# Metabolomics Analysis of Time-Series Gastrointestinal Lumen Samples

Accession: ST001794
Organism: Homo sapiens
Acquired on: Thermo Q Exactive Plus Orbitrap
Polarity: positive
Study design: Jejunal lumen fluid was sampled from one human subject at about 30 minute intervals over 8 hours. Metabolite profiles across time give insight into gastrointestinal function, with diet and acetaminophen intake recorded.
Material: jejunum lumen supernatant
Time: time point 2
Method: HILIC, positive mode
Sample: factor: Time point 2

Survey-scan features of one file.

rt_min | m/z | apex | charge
10.62 | 142.004 | 2.3e5 | -
10.63 | 122.097 | 7.3e5 | -
10.64 | 214.064 | 1.3e5 | -
10.64 | 213.228 | 1.3e5 | -
10.65 | 60.045 | 8.7e5 | -
10.65 | 75.094 | 1.3e5 | -
10.67 | 192.139 | 1.7e5 | -
10.68 | 271.917 | 2.1e5 | -
10.69 | 102.128 | 1.5e6 | -
10.69 | 95.049 | 7.1e5 | -
10.69 | 115.123 | 5.9e5 | -
10.69 | 78.042 | 1.5e5 | -
10.69 | 140.127 | 1.4e5 | -
10.71 | 96.081 | 2.9e5 | -
10.72 | 60.045 | 8.5e5 | 1
10.72 | 78.042 | 1.4e5 | -
10.74 | 139.123 | 1.1e6 | -
10.74 | 88.112 | 7.5e5 | -
10.74 | 103.131 | 1.5e5 | -
10.76 | 214.116 | 1.6e5 | -
10.77 | 142.004 | 2.2e5 | -
10.78 | 77.039 | 2.0e6 | 1
10.78 | 214.148 | 7.8e5 | -
10.78 | 95.049 | 7.8e5 | -
10.80 | 214.032 | 7.4e5 | -
10.80 | 214.151 | 5.2e5 | -
10.80 | 105.045 | 2.9e5 | -
10.81 | 214.113 | 1.6e5 | -
10.82 | 102.128 | 1.5e6 | -
10.82 | 95.049 | 6.8e5 | -
10.82 | 214.145 | 5.7e5 | -
10.82 | 73.084 | 2.8e5 | -
10.82 | 142.004 | 1.9e5 | -
10.83 | 152.948 | 1.7e5 | -
10.84 | 111.092 | 1.2e6 | -
10.84 | 214.068 | 1.9e5 | -
10.85 | 198.177 | 1.9e5 | -
10.87 | 122.097 | 6.4e5 | -
10.87 | 77.039 | 2.0e6 | 1
10.87 | 214.102 | 1.3e6 | 1
10.87 | 139.123 | 1.0e6 | -
10.87 | 163.133 | 1.0e6 | -
10.87 | 115.123 | 5.4e5 | -
10.87 | 142.004 | 2.2e5 | -
10.88 | 95.049 | 7.6e5 | -
10.88 | 88.112 | 6.3e5 | -
10.88 | 213.228 | 1.8e5 | -
10.88 | 214.957 | 1.8e5 | -
10.90 | 60.045 | 8.5e5 | -
10.92 | 142.004 | 2.0e5 | -
10.93 | 143.997 | 5.7e5 | -
10.93 | 78.042 | 1.5e5 | -
10.93 | 141.959 | 1.5e6 | 1
10.93 | 139.123 | 1.0e6 | -
10.93 | 214.144 | 5.6e5 | -
10.94 | 122.097 | 6.6e5 | -
10.94 | 111.092 | 1.3e6 | -
10.95 | 142.004 | 2.0e5 | -
10.95 | 118.065 | 1.8e6 | -
10.95 | 95.049 | 7.2e5 | -
10.95 | 80.050 | 1.3e5 | -
10.97 | 214.145 | 5.5e5 | -
10.99 | 141.959 | 1.4e6 | 1
11.01 | 111.092 | 1.3e6 | -
11.01 | 139.123 | 9.7e5 | -
11.01 | 88.112 | 6.7e5 | 1
11.01 | 214.064 | 1.9e5 | -
11.01 | 107.071 | 1.6e5 | -
11.02 | 118.065 | 1.9e6 | -
11.02 | 60.045 | 1.0e6 | -
11.02 | 198.177 | 1.8e5 | -
11.04 | 105.045 | 2.6e5 | -
11.05 | 214.113 | 1.9e5 | -
11.05 | 115.123 | 5.5e5 | -
11.06 | 141.959 | 1.6e6 | -
11.06 | 97.969 | 2.5e5 | -
11.07 | 74.098 | 4.1e5 | -
11.08 | 139.123 | 9.4e5 | -
11.08 | 74.085 | 1.6e5 | -
11.09 | 111.092 | 1.2e6 | -
11.09 | 214.068 | 1.8e5 | -
11.10 | 80.050 | 1.4e5 | -
11.11 | 151.097 | 1.5e5 | -
11.11 | 102.128 | 1.6e6 | -
11.11 | 144.983 | 8.1e5 | -
11.12 | 214.071 | 3.7e5 | -
11.12 | 143.155 | 2.3e5 | -
11.13 | 78.042 | 1.6e5 | -
11.13 | 214.116 | 1.8e5 | -
11.13 | 198.177 | 1.8e5 | -
11.14 | 125.987 | 1.9e6 | -
11.14 | 111.092 | 1.2e6 | -
11.15 | 88.112 | 7.3e5 | -
11.16 | 84.960 | 2.1e6 | -
11.17 | 118.065 | 2.1e6 | -
11.18 | 60.045 | 7.9e5 | -
11.18 | 97.969 | 2.4e5 | -
11.19 | 214.100 | 1.3e6 | -
11.20 | 84.960 | 2.1e6 | -
11.20 | 111.092 | 1.2e6 | -
